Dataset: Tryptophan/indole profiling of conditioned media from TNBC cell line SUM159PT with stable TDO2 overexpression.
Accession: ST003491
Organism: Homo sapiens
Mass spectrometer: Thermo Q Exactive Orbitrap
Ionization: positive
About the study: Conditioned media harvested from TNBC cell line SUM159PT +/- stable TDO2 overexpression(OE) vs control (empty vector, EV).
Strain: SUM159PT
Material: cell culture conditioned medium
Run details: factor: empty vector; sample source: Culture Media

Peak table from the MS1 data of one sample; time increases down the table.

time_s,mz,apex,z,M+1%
46,199.180,2.7e4,-,-
46,72.044,2.6e4,-,-
46,133.968,2.5e4,-,-
46,110.071,2.5e4,-,-
46,164.136,2.5e4,-,-
46,142.097,2.4e4,-,-
46,168.961,2.3e4,-,-
46,214.942,2.3e4,-,-
46,180.950,2.2e4,-,-
46,252.945,2.2e4,-,-
46,217.954,2.2e4,-,-
46,157.948,2.1e4,-,-
46,135.121,2.1e4,-,-
46,190.946,2.1e4,-,-
46,211.169,1.9e4,-,-
46,180.964,1.8e4,-,-
46,125.060,1.8e4,-,-
46,81.053,1.7e4,-,-
46,157.080,1.6e4,-,-
47,102.535,9.2e4,-,-
47,98.071,6.0e4,-,-
47,87.055,3.9e4,-,-
47,229.907,3.1e4,-,-
47,166.943,1.9e4,-,-
47,148.080,1.7e4,-,-
47,354.637,5.7e4,-,-
47,190.014,2.7e4,-,-
48,232.129,4.5e4,-,-
48,111.541,2.2e4,-,-
48,152.105,7.4e4,-,-
48,299.036,6.8e4,-,-
48,204.134,5.7e4,-,-
48,167.013,5.3e5,1,5
48,158.961,5.3e5,-,-
48,125.986,4.9e5,-,-
48,122.547,3.3e5,-,-
48,120.024,3.0e5,-,-
48,199.988,2.3e5,-,-
48,118.122,1.9e5,-,-
48,174.953,1.9e5,-,-
48,162.998,1.5e5,-,-
48,131.082,1.4e5,-,-
48,213.983,1.3e5,-,-
48,149.940,1.3e5,-,-
48,131.930,1.2e5,-,-
48,97.076,9.2e4,-,-
48,218.984,8.9e4,-,-
48,176.013,8.6e4,-,-
48,190.993,8.4e4,-,-
48,99.014,7.7e4,-,-
48,98.014,7.7e4,-,-
48,109.022,7.3e4,-,-
48,95.044,6.9e4,-,-
48,167.977,6.7e4,-,-
48,94.545,6.6e4,-,-
48,83.037,5.9e4,-,-
48,109.522,5.7e4,-,-
48,223.988,5.7e4,-,-
48,140.982,5.3e4,-,-
48,195.993,4.7e4,-,-
48,239.118,4.7e4,-,-
48,141.979,4.5e4,-,-
48,77.999,4.3e4,-,-
48,94.547,4.2e4,-,-
48,112.062,4.2e4,-,-
48,124.037,4.1e4,-,-
48,153.033,3.8e4,-,-
48,170.961,3.8e4,-,-
48,111.522,3.5e4,-,-
48,73.532,3.4e4,-,-
48,65.061,3.4e4,-,-
48,82.014,3.3e4,-,-
48,132.004,3.3e4,-,-
48,192.976,3.1e4,-,-
48,181.988,3.1e4,-,-
48,198.001,2.9e4,-,-
48,177.957,2.8e4,-,-
48,111.519,2.7e4,-,-
48,171.959,2.6e4,-,-
48,187.000,2.6e4,-,-
48,254.007,2.6e4,-,-
48,176.952,2.6e4,-,-
48,277.053,2.5e4,-,-
48,114.558,2.5e4,-,-
48,153.993,2.5e4,-,-
48,211.940,2.4e4,-,-
48,239.089,2.4e4,-,-
48,157.086,2.3e4,-,-
48,171.005,2.3e4,-,-
48,96.044,2.3e4,-,-
48,90.507,2.2e4,-,-
48,153.998,1.6e4,-,-
48,181.083,1.5e4,-,-
49,143.040,5.5e5,1,4
49,82.537,5.2e5,-,-
49,132.987,3.8e5,-,-
49,123.055,3.7e5,-,-
49,185.115,2.8e5,1,8
49,255.097,2.5e5,-,-
49,123.040,2.2e5,1,11
